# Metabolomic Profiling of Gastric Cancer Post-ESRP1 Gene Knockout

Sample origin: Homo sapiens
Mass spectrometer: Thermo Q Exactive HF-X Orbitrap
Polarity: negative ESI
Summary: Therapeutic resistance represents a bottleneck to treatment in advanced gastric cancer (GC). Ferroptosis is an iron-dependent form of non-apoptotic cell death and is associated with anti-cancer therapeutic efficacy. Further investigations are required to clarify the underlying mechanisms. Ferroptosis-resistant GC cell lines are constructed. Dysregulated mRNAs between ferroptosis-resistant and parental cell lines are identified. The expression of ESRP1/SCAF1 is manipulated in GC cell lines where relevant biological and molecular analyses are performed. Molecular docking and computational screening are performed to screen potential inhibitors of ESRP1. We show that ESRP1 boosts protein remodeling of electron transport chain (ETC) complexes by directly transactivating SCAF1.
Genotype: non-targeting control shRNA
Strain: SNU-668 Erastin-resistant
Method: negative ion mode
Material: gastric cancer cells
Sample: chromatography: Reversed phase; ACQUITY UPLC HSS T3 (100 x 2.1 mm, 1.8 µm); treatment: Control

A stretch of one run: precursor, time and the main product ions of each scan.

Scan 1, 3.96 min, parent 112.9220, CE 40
mz,intensity
56.313,14
57.663,16
60.361,18
63.539,14
102.988,31
112.922,100

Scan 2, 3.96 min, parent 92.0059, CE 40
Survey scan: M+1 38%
mz,intensity
63.811,100

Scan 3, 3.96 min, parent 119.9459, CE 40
mz,intensity
61.987,100
76.964,13
92.959,67
94.029,16

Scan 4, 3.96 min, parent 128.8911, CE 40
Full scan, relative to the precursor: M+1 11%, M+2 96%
mz,intensity
102.987,8
111.794,2
128.891,100

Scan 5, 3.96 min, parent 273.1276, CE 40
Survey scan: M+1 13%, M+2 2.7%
mz,intensity
61.987,5
70.997,6
86.993,9
102.987,6
114.988,25
130.983,73
131.984,7
157.908,11
158.978,100
159.905,7
159.977,14
160.976,7
273.128,13

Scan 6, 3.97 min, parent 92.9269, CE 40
mz,intensity
70.337,6
92.927,100

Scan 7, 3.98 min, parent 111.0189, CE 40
mz,intensity
87.125,14
94.197,18
111.019,100

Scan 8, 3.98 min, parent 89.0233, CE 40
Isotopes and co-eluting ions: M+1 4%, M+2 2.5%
mz,intensity
71.012,3
72.991,1
87.008,2
89.023,100

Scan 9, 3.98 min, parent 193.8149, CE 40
mz,intensity
74.024,5
158.846,10
160.841,100
193.815,4

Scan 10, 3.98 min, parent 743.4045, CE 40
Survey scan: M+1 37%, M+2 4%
mz,intensity
73.040,9
140.082,16
145.061,10
216.273,12
303.076,14
342.225,9
384.239,10
699.374,8
713.397,16
743.407,100

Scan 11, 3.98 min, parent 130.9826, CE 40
mz,intensity
102.988,100
115.920,35

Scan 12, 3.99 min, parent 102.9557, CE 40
mz,intensity
79.748,69
92.958,100

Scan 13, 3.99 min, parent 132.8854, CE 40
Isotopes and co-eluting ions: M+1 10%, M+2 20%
mz,intensity
92.024,44
99.924,6
115.918,8
132.885,100

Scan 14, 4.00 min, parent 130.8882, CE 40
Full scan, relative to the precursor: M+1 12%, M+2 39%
mz,intensity
50.984,2
102.987,9
115.921,2
130.888,100

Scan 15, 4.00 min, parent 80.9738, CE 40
mz,intensity
59.053,99
65.906,82
69.076,77
69.086,100
76.883,91

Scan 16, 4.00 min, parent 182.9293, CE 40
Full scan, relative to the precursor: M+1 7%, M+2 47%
mz,intensity
61.987,100
146.969,6
182.929,49

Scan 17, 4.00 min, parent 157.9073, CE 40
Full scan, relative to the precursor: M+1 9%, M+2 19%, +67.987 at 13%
mz,intensity
61.987,22
70.998,12
86.993,19
102.988,33
114.988,20
125.872,7
130.983,100
131.984,7
157.907,17

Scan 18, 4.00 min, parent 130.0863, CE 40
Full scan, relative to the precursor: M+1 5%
mz,intensity
75.900,6
86.993,8
102.988,30
130.086,100

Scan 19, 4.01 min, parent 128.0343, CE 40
mz,intensity
67.379,13
68.284,14
128.034,100

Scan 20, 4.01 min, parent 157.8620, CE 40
mz,intensity
61.987,25
70.998,10
86.993,20
102.988,32
114.988,19
125.872,8
130.983,100
131.984,7
157.863,10

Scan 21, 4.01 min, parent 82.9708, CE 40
mz,intensity
53.580,100

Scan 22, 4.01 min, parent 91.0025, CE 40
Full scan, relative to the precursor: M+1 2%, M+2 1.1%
mz,intensity
52.474,87
68.932,100

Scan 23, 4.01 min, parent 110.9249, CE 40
mz,intensity
53.418,14
59.618,13
110.925,100

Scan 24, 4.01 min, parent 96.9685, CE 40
mz,intensity
78.958,100
79.956,10

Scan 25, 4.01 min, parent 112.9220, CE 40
mz,intensity
80.116,22
86.582,15
97.827,16
102.988,16
112.922,100

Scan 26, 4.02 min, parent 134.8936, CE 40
mz,intensity
65.013,4
92.024,53
134.893,100

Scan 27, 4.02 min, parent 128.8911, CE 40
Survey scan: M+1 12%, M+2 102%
mz,intensity
61.987,2
80.060,2
85.066,2
102.988,5
128.891,100

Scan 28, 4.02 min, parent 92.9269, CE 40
mz,intensity
80.724,6
92.927,100

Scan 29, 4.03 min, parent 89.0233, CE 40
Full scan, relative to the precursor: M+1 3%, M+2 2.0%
mz,intensity
71.013,3
71.930,1
87.008,2
89.023,100

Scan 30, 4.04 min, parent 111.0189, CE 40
mz,intensity
59.841,15
70.601,14
80.146,16
111.019,100

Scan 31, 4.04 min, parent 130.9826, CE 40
mz,intensity
63.939,27
102.987,100

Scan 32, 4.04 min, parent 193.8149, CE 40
mz,intensity
158.846,10
160.841,100

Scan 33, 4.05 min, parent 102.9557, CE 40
mz,intensity
60.266,64
74.993,62
92.958,100
92.984,62
95.285,63

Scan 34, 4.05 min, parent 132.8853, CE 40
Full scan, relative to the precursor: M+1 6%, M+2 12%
mz,intensity
86.097,4
92.024,41
104.985,7
115.919,8
132.886,100

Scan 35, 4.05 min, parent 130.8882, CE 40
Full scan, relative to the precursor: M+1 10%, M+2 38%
mz,intensity
102.988,7
103.989,3
130.888,100

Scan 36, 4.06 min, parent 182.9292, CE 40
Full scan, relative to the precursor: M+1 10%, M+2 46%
mz,intensity
61.987,100
146.970,5
182.929,52

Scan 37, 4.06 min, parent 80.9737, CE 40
mz,intensity
80.916,100

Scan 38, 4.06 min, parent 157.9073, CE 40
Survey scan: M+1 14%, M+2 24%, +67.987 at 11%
mz,intensity
61.987,23
70.998,9
86.993,18
102.988,29
114.988,18
125.872,7
130.983,100
131.984,9
157.907,19

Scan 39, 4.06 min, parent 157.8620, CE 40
mz,intensity
61.987,22
70.998,10
86.993,18
102.988,32
114.988,20
125.872,7
130.983,100
131.984,6
157.863,11

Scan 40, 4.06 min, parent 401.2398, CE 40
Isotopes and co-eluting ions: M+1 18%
mz,intensity
61.987,100
78.959,6
103.116,5

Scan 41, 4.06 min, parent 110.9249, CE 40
mz,intensity
81.537,14
110.925,100

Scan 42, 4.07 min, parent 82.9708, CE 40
mz,intensity
57.475,97
80.063,100

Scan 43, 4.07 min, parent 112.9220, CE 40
mz,intensity
102.988,41
112.922,100

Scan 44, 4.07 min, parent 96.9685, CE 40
mz,intensity
78.958,100
79.956,9

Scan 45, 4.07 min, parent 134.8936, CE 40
mz,intensity
74.041,3
92.024,37
134.893,100

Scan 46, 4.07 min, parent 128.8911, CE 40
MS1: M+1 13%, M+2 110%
mz,intensity
102.987,7
128.891,100

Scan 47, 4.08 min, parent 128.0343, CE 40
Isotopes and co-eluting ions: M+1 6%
mz,intensity
113.055,13
114.345,13
128.035,100

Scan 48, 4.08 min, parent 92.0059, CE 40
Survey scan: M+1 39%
mz,intensity
54.590,100

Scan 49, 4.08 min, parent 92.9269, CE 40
mz,intensity
55.427,8
92.927,100

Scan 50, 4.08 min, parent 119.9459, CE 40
mz,intensity
61.987,100
76.964,12
80.068,8
92.959,70

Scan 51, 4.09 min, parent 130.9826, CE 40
mz,intensity
85.065,24
102.988,100
115.919,61

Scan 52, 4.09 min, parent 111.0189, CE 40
mz,intensity
68.147,11
106.951,13
111.019,100

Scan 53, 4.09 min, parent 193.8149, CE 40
mz,intensity
158.846,11
160.841,100

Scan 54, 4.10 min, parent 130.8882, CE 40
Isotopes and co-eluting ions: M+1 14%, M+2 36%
mz,intensity
63.901,2
102.988,9
115.919,2
130.888,100

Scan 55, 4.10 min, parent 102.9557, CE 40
mz,intensity
51.075,65
64.290,72
74.993,100
92.958,99

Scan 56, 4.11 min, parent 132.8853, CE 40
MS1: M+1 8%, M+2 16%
mz,intensity
92.024,29
115.919,8
132.886,100

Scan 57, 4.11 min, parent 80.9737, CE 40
mz,intensity
50.292,100
67.588,90

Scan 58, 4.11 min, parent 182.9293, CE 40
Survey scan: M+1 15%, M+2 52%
mz,intensity
61.987,100
146.970,6
182.929,52

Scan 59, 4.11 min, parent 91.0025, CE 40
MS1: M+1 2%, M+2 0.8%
mz,intensity
76.731,100

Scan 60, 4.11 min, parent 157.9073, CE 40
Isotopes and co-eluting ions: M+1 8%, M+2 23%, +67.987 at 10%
mz,intensity
61.987,22
70.998,10
86.993,18
102.988,30
114.988,17
125.872,7
130.983,100
131.983,7
157.907,17

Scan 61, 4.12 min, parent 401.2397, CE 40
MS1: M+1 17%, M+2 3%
mz,intensity
61.987,100

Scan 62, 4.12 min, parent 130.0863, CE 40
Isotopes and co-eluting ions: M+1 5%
mz,intensity
85.065,6
102.988,41
130.086,100

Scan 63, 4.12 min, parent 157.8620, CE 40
mz,intensity
61.987,21
70.998,12
86.993,19
102.988,32
114.988,19
125.873,7
130.983,100
131.984,7
157.863,10

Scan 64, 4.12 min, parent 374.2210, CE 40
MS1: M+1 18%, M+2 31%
mz,intensity
93.646,2
374.221,100

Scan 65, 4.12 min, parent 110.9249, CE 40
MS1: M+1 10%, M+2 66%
mz,intensity
68.994,16
86.895,14
110.925,100

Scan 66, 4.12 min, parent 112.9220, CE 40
mz,intensity
59.819,11
82.090,13
102.987,21
112.922,100

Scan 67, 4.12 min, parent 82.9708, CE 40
mz,intensity
65.165,100
80.151,98

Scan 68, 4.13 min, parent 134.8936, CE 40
mz,intensity
65.013,3
80.065,5
92.024,48
99.924,4
134.893,100

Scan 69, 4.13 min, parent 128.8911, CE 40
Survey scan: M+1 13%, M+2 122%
mz,intensity
61.987,2
102.988,7
128.891,100

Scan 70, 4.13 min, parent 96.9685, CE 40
mz,intensity
65.037,4
78.958,100
79.957,9

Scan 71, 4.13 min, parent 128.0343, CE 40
mz,intensity
60.207,10
61.988,13
80.143,13
128.034,100

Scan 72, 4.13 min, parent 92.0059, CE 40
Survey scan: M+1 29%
mz,intensity
58.307,93
80.142,100

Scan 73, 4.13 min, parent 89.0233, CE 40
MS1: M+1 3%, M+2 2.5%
mz,intensity
71.013,2
80.947,1
80.958,1
87.007,2
89.023,100

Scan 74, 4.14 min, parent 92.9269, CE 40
mz,intensity
56.712,6
75.263,5
92.927,100
